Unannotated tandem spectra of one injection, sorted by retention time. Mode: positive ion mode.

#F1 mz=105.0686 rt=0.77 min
| m/z | rel. int. |
|---|---|
| 103.053 | 26 |
| 105.069 | 100 |

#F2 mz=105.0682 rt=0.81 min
| m/z | rel. int. |
|---|---|
| 103.054 | 26 |
| 103.243 | 5 |
| 105.069 | 100 |

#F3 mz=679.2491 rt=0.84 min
| m/z | rel. int. |
|---|---|
| 164.076 | 3 |
| 181.096 | 3 |
| 215.019 | 3 |
| 257.033 | 4 |
| 260.013 | 4 |
| 275.091 | 4 |
| 277.066 | 4 |
| 306.056 | 4 |
| 310.906 | 4 |
| 315.106 | 5 |
| 331.955 | 3 |
| 337.103 | 73 |
| 338.105 | 15 |
| 339.116 | 4 |
| 362.978 | 3 |
| 365.135 | 100 |
| 366.136 | 18 |
| 366.235 | 4 |
| 367.061 | 3 |
| 367.134 | 3 |
| 378.121 | 3 |
| 416.061 | 4 |
| 521.018 | 4 |
| 561.054 | 4 |
| 569.553 | 3 |
| 571.667 | 3 |

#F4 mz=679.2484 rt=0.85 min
| m/z | rel. int. |
|---|---|
| 159.844 | 4 |
| 163.078 | 3 |
| 165.018 | 5 |
| 166.034 | 4 |
| 227.099 | 4 |
| 238.952 | 5 |
| 316.127 | 4 |
| 336.265 | 5 |
| 337.104 | 66 |
| 338.105 | 19 |
| 339.107 | 6 |
| 340.977 | 4 |
| 364.851 | 4 |
| 365.135 | 100 |
| 366.139 | 30 |
| 367.124 | 3 |
| 367.154 | 6 |
| 367.202 | 4 |
| 393.127 | 4 |
| 520.110 | 4 |
| 546.983 | 4 |
| 572.080 | 5 |
| 587.129 | 4 |

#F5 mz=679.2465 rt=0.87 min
| m/z | rel. int. |
|---|---|
| 105.048 | 4 |
| 140.000 | 3 |
| 155.032 | 4 |
| 163.080 | 4 |
| 170.999 | 3 |
| 171.059 | 4 |
| 233.155 | 4 |
| 285.059 | 3 |
| 337.103 | 50 |
| 338.103 | 19 |
| 339.108 | 6 |
| 343.151 | 4 |
| 365.134 | 100 |
| 365.235 | 4 |
| 365.680 | 4 |
| 366.135 | 29 |
| 367.143 | 5 |
| 389.200 | 3 |
| 468.013 | 4 |
| 503.567 | 4 |
| 507.573 | 3 |
| 541.695 | 4 |
| 598.266 | 4 |

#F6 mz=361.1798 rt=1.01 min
| m/z | rel. int. |
|---|---|
| 74.940 | 2 |
| 105.032 | 31 |
| 106.037 | 3 |
| 163.074 | 100 |
| 164.076 | 9 |
| 205.172 | 3 |
| 218.811 | 2 |
| 229.120 | 2 |
| 231.056 | 2 |
| 237.035 | 3 |
| 243.101 | 3 |
| 255.137 | 3 |
| 279.056 | 2 |
| 280.825 | 3 |
| 291.072 | 3 |
| 301.099 | 2 |
| 305.052 | 2 |
| 316.095 | 3 |
| 343.081 | 2 |

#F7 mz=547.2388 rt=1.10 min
| m/z | rel. int. |
|---|---|
| 105.031 | 7 |
| 115.958 | 6 |
| 117.066 | 6 |
| 118.067 | 11 |
| 144.079 | 19 |
| 146.061 | 18 |
| 147.066 | 6 |
| 149.058 | 6 |
| 159.091 | 9 |
| 160.080 | 7 |
| 163.080 | 8 |
| 188.069 | 90 |
| 194.982 | 7 |
| 205.095 | 100 |
| 206.099 | 10 |
| 227.953 | 6 |
| 234.078 | 7 |
| 249.061 | 6 |
| 299.924 | 7 |
| 337.103 | 23 |
| 338.105 | 10 |
| 365.134 | 11 |
| 366.138 | 7 |
| 368.006 | 6 |
| 371.068 | 6 |
| 420.126 | 6 |
| 508.975 | 7 |
| 527.500 | 7 |

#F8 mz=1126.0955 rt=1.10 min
| m/z | rel. int. |
|---|---|
| 115.051 | 4 |
| 118.060 | 7 |
| 132.077 | 4 |
| 144.077 | 4 |
| 146.055 | 19 |
| 147.060 | 9 |
| 159.091 | 7 |
| 172.056 | 4 |
| 188.070 | 83 |
| 188.102 | 4 |
| 189.075 | 22 |
| 191.090 | 4 |
| 205.096 | 100 |
| 206.098 | 17 |
| 286.077 | 4 |
| 298.981 | 4 |
| 330.833 | 4 |
| 533.049 | 4 |
| 586.917 | 4 |
| 721.154 | 4 |
| 785.342 | 4 |
| 808.601 | 4 |
| 861.035 | 4 |
| 879.044 | 4 |
| 905.555 | 5 |
| 922.010 | 48 |
| 923.005 | 20 |
| 1023.236 | 4 |

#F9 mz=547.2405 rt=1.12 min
| m/z | rel. int. |
|---|---|
| 105.032 | 6 |
| 117.056 | 5 |
| 118.066 | 5 |
| 126.052 | 6 |
| 132.083 | 11 |
| 142.062 | 6 |
| 144.080 | 10 |
| 145.826 | 5 |
| 146.057 | 30 |
| 147.064 | 8 |
| 188.070 | 47 |
| 205.096 | 100 |
| 206.097 | 13 |
| 207.103 | 8 |
| 209.127 | 5 |
| 236.042 | 6 |
| 262.974 | 6 |
| 325.072 | 7 |
| 331.043 | 5 |
| 337.106 | 24 |
| 338.099 | 8 |
| 356.090 | 5 |
| 365.133 | 6 |
| 382.176 | 6 |
| 440.461 | 5 |
| 508.975 | 5 |
| 522.271 | 5 |
| 527.002 | 16 |

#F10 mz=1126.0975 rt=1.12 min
| m/z | rel. int. |
|---|---|
| 115.939 | 4 |
| 118.064 | 4 |
| 124.936 | 4 |
| 132.080 | 5 |
| 143.071 | 4 |
| 144.080 | 5 |
| 146.058 | 12 |
| 159.090 | 6 |
| 187.033 | 4 |
| 188.069 | 78 |
| 189.071 | 14 |
| 190.071 | 4 |
| 205.096 | 100 |
| 206.098 | 28 |
| 321.908 | 4 |
| 348.976 | 4 |
| 565.925 | 4 |
| 620.107 | 4 |
| 643.599 | 4 |
| 677.973 | 6 |
| 678.974 | 4 |
| 744.040 | 4 |
| 786.039 | 4 |
| 830.129 | 5 |
| 842.035 | 4 |
| 922.006 | 35 |
| 923.016 | 13 |
| 1065.933 | 5 |

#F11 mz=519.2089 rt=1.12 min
| m/z | rel. int. |
|---|---|
| 110.073 | 8 |
| 115.056 | 8 |
| 118.067 | 15 |
| 130.065 | 8 |
| 132.080 | 8 |
| 144.080 | 19 |
| 146.057 | 29 |
| 159.087 | 6 |
| 160.090 | 13 |
| 163.123 | 7 |
| 170.063 | 6 |
| 188.069 | 100 |
| 188.103 | 7 |
| 189.073 | 20 |
| 199.062 | 9 |
| 205.096 | 76 |
| 206.100 | 14 |
| 207.096 | 7 |
| 297.985 | 6 |
| 337.105 | 22 |
| 355.828 | 6 |
| 362.118 | 6 |
| 380.999 | 7 |
| 400.117 | 8 |
| 472.008 | 7 |
| 498.505 | 7 |
| 507.493 | 6 |
| 508.509 | 7 |

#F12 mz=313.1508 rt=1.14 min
| m/z | rel. int. |
|---|---|
| 97.965 | 6 |
| 103.077 | 6 |
| 105.031 | 34 |
| 149.012 | 8 |
| 149.058 | 100 |
| 150.062 | 6 |
| 151.151 | 7 |
| 177.091 | 8 |
| 180.092 | 7 |
| 182.131 | 5 |
| 195.048 | 7 |
| 197.005 | 7 |
| 243.079 | 6 |
| 244.818 | 7 |
| 253.011 | 8 |
| 265.015 | 8 |
| 266.993 | 6 |
| 267.053 | 5 |
| 289.274 | 6 |
| 295.041 | 5 |

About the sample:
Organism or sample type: Homo sapiens
Instrument: maXis
Material: skin swab
Study: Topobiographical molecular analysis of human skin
